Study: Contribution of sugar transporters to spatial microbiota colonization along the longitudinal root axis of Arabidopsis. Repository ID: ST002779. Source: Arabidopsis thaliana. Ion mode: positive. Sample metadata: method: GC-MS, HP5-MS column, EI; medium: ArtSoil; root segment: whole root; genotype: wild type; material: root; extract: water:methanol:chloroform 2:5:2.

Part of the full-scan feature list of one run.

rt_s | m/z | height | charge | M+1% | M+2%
444 | 69.070 | 6.7e3 | - | - | -
444 | 205.021 | 5.2e3 | - | - | -
444 | 117.022 | 4.3e3 | - | - | -
444 | 187.152 | 3.5e3 | - | - | -
445 | 67.054 | 6.9e3 | - | - | -
445 | 267.001 | 5.2e3 | - | - | -
445 | 355.072 | 5.1e3 | - | - | -
445 | 68.061 | 4.4e3 | - | - | -
445 | 97.101 | 6.8e3 | - | - | -
445 | 109.101 | 5.4e3 | 1 | 13 | -
446 | 134.995 | 1.5e4 | 1 | 14 | -
446 | 135.040 | 5.5e3 | - | - | -
446 | 115.004 | 5.2e3 | - | - | -
446 | 136.985 | 3.7e3 | - | - | -
446 | 133.048 | 2.9e4 | - | - | -
446 | 211.030 | 2.8e4 | 1 | 17 | -
446 | 256.072 | 2.1e4 | 1 | 17 | 9
446 | 195.006 | 1.8e4 | 1 | 16 | -
446 | 133.014 | 1.6e4 | - | - | -
446 | 98.007 | 1.4e4 | - | - | -
446 | 164.062 | 9.7e3 | - | - | -
446 | 89.041 | 6.7e3 | - | - | -
446 | 165.059 | 5.1e3 | - | - | -
446 | 151.032 | 4.6e3 | - | - | -
446 | 212.030 | 4.2e3 | - | - | -
446 | 120.983 | 4.1e3 | - | - | -
446 | 118.999 | 3.6e3 | - | - | -
446 | 244.049 | 3.5e3 | - | - | -
448 | 117.072 | 3.5e3 | - | - | -
451 | 184.041 | 1.1e4 | - | - | -
451 | 134.044 | 1.1e4 | 1 | 14 | 7
451 | 267.000 | 4.8e3 | 1 | 26 | 18
451 | 110.021 | 4.5e3 | 1 | 7 | -
451 | 355.072 | 4.3e3 | - | - | -
453 | 102.037 | 3.4e4 | - | - | -
453 | 146.082 | 3.1e4 | - | - | -
453 | 119.076 | 2.7e4 | - | - | -
453 | 60.031 | 2.6e4 | - | - | -
453 | 104.054 | 2.5e4 | - | - | -
453 | 99.038 | 2.2e4 | - | - | -
453 | 130.055 | 2.2e4 | - | - | -
453 | 162.077 | 1.7e4 | - | - | -
453 | 102.068 | 1.6e4 | - | - | -
453 | 61.023 | 1.5e4 | - | - | -
453 | 171.078 | 1.4e4 | - | - | -
453 | 72.038 | 1.3e4 | - | - | -
453 | 100.006 | 1.1e4 | - | - | -
453 | 116.047 | 1.1e4 | - | - | -
453 | 131.045 | 8.9e3 | - | - | -
453 | 101.058 | 8.3e3 | - | - | -
453 | 189.089 | 7.0e3 | - | - | -
453 | 100.054 | 6.5e3 | - | - | -
453 | 70.023 | 5.3e3 | - | - | -
453 | 135.083 | 4.9e3 | - | - | -
453 | 117.046 | 4.5e3 | - | - | -
453 | 120.074 | 4.1e3 | - | - | -
453 | 172.084 | 4.1e3 | - | - | -
453 | 113.026 | 3.8e3 | - | - | -
453 | 119.035 | 3.7e3 | - | - | -
453 | 157.061 | 3.4e3 | - | - | -
453 | 176.093 | 7.3e3 | - | - | -
453 | 105.064 | 6.3e3 | - | - | -
453 | 147.174 | 4.1e3 | - | - | -
454 | 211.002 | 1.5e4 | 1 | 15 | 8
454 | 253.048 | 5.0e3 | - | - | -
456 | 216.088 | 7.9e3 | - | - | -
456 | 188.093 | 7.8e3 | 1 | 21 | 11
456 | 130.069 | 5.3e3 | - | - | -
456 | 172.062 | 6.3e3 | 1 | 21 | -
456 | 117.072 | 4.6e3 | - | - | -
456 | 71.086 | 1.2e4 | 1 | 9 | -
457 | 85.101 | 5.8e3 | - | - | -
466 | 117.073 | 6.8e3 | - | - | -
466 | 71.085 | 3.5e3 | 1 | 9 | -
468 | 63.006 | 2.5e4 | - | - | -
468 | 130.069 | 2.4e4 | - | - | -
468 | 116.053 | 2.0e4 | - | - | -
468 | 91.036 | 1.6e4 | - | - | -
468 | 107.018 | 1.3e4 | - | - | -
468 | 127.023 | 1.2e4 | - | - | -
468 | 143.015 | 9.4e3 | 1 | 9 | -
468 | 88.020 | 9.3e3 | - | - | -
468 | 232.042 | 5.9e3 | - | - | -
468 | 100.022 | 5.9e3 | - | - | -
468 | 200.072 | 5.8e3 | - | - | -
468 | 231.068 | 4.8e3 | - | - | -
468 | 71.031 | 3.6e3 | - | - | -
468 | 88.053 | 3.5e3 | - | - | -
468 | 118.049 | 3.6e4 | - | - | -
468 | 72.039 | 2.1e4 | - | - | -
468 | 60.025 | 2.0e4 | - | - | -
468 | 76.025 | 1.8e4 | - | - | -
468 | 195.038 | 1.5e4 | 1 | 9 | -
468 | 108.026 | 1.3e4 | - | - | -
468 | 61.012 | 9.9e3 | - | - | -
468 | 131.073 | 8.0e3 | - | - | -
468 | 70.021 | 7.1e3 | - | - | -
468 | 126.016 | 6.6e3 | - | - | -
468 | 64.012 | 6.5e3 | - | - | -
468 | 198.029 | 6.1e3 | - | - | -
